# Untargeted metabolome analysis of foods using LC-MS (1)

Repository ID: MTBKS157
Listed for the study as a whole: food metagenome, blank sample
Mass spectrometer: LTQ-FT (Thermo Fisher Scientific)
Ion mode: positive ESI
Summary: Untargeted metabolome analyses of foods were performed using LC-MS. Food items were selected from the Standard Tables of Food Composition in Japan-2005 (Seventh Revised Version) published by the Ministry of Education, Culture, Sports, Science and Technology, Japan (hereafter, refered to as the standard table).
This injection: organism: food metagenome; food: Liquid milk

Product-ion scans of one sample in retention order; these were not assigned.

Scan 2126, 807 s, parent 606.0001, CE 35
S (above 40% of base peak): [439.0339]
W (below 10%): [421.0472; 474.5262; 484.0054; 509.9356; 553.1843; 571.7596; 588.3487; 589.3160]

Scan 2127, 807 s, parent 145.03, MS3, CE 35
S (above 40% of base peak): [84.9115]

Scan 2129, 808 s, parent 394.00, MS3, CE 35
S (above 40% of base peak): [201.9761; 303.9085; 329.9991; 347.8948]
M (10-40%): [285.9635; 332.0089; 375.7992]
W (below 10%): [231.8599; 241.9852; 259.9801]

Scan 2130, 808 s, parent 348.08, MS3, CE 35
S (above 40% of base peak): [202.0152; 304.0117; 329.9442]
M (10-40%): [185.9561; 219.8388; 245.1390; 259.9471]

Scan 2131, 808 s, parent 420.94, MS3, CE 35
S (above 40% of base peak): [304.9442]
M (10-40%): [198.9881; 242.9276; 270.9022; 286.9773; 315.0000; 333.0113; 359.0273; 376.9959; 402.8963]

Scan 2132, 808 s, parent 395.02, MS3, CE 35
S (above 40% of base peak): [203.0131; 305.0176; 330.9438; 348.8955]
M (10-40%): [201.8896; 287.0621; 303.9819; 332.9805; 347.8546]
W (below 10%): [376.8757]

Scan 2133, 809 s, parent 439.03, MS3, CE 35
S (above 40% of base peak): [421.0175]
M (10-40%): [304.8294; 333.1482; 403.1419]
W (below 10%): [315.0054; 395.0220]

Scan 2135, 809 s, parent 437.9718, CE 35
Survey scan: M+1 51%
S (above 40% of base peak): [393.9645]

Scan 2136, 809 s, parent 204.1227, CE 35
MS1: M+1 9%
S (above 40% of base peak): [144.8342]
W (below 10%): [59.9949]

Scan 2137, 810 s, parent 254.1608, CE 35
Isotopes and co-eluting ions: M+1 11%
S (above 40% of base peak): [194.1622; 195.0754; 237.1133]
W (below 10%): [212.2046; 220.1751]

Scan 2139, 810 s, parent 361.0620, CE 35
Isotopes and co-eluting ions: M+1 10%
S (above 40% of base peak): [168.9649]

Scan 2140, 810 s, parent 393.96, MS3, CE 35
S (above 40% of base peak): [201.9164; 303.9132; 330.0103; 347.9137]
M (10-40%): [285.9975; 331.8973]
W (below 10%): [213.8930; 219.8869; 259.9686; 375.9653]

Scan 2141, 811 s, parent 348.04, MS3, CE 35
S (above 40% of base peak): [304.0734; 329.9949]
M (10-40%): [202.0262; 285.8010; 322.1771]

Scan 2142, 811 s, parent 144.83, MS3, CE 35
S (above 40% of base peak): [84.9130]
W (below 10%): [129.0784]

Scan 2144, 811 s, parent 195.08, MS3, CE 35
S (above 40% of base peak): [167.0152]
M (10-40%): [125.0450]
W (below 10%): [97.9560]

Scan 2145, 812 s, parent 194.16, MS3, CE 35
S (above 40% of base peak): [166.1486]
M (10-40%): [96.9762]
W (below 10%): [125.0544; 167.1318; 176.1777; 177.1035]

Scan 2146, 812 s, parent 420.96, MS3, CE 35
S (above 40% of base peak): [305.0040]
M (10-40%): [199.0126; 242.9423; 270.9330; 286.9220; 315.0359; 333.0530; 359.0267; 377.0330; 403.0714]

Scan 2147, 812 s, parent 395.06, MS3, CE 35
S (above 40% of base peak): [202.9724; 305.0223; 331.0000; 349.0726]
M (10-40%): [201.9111; 286.8876; 304.0102; 332.9449; 348.3867; 377.0295]

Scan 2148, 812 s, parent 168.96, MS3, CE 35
S (above 40% of base peak): [141.0526]
M (10-40%): [151.8958]

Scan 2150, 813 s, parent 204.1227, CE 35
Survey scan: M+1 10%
S (above 40% of base peak): [84.8747; 144.8904]
W (below 10%): [59.9655]

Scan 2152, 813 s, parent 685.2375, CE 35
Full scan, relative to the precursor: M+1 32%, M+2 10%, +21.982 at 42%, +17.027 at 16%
S (above 40% of base peak): [486.8704; 492.9387; 504.6838; 640.8633; 667.1172]
M (10-40%): [199.1400; 411.3953; 474.8540; 494.8702; 653.9982]

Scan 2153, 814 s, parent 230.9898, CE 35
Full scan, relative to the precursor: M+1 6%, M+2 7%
S (above 40% of base peak): [214.2200]
M (10-40%): [123.0955; 141.8528; 172.8932]

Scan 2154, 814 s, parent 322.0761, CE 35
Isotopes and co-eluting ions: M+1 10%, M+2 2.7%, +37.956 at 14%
S (above 40% of base peak): [303.9998]
M (10-40%): [276.0735; 285.9081]

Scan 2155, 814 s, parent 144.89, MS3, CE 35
S (above 40% of base peak): [84.8977]

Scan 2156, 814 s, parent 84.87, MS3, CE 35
S (above 40% of base peak): [56.8799]

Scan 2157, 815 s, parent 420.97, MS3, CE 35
S (above 40% of base peak): [304.9516]
M (10-40%): [199.0375; 242.8155; 286.9130; 315.0011; 333.0663; 359.0386; 377.0727; 403.0370]
W (below 10%): [244.9828]

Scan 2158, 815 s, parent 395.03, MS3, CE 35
S (above 40% of base peak): [304.9835; 330.9376; 349.0381]
M (10-40%): [201.9060; 202.9914; 286.9886; 304.0131; 330.1457; 333.1285; 347.6513]

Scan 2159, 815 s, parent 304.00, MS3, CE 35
S (above 40% of base peak): [276.1260; 286.0003]
M (10-40%): [257.9785]

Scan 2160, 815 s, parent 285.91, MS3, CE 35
S (above 40% of base peak): [257.9593]
M (10-40%): [222.0299; 239.9371; 267.9878]

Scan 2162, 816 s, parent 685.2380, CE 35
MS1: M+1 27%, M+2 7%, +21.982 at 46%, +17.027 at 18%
S (above 40% of base peak): [640.8507; 642.2161]
M (10-40%): [324.8141; 326.3708; 343.0372; 474.8836; 486.7050; 492.9045; 516.4918; 667.2353]
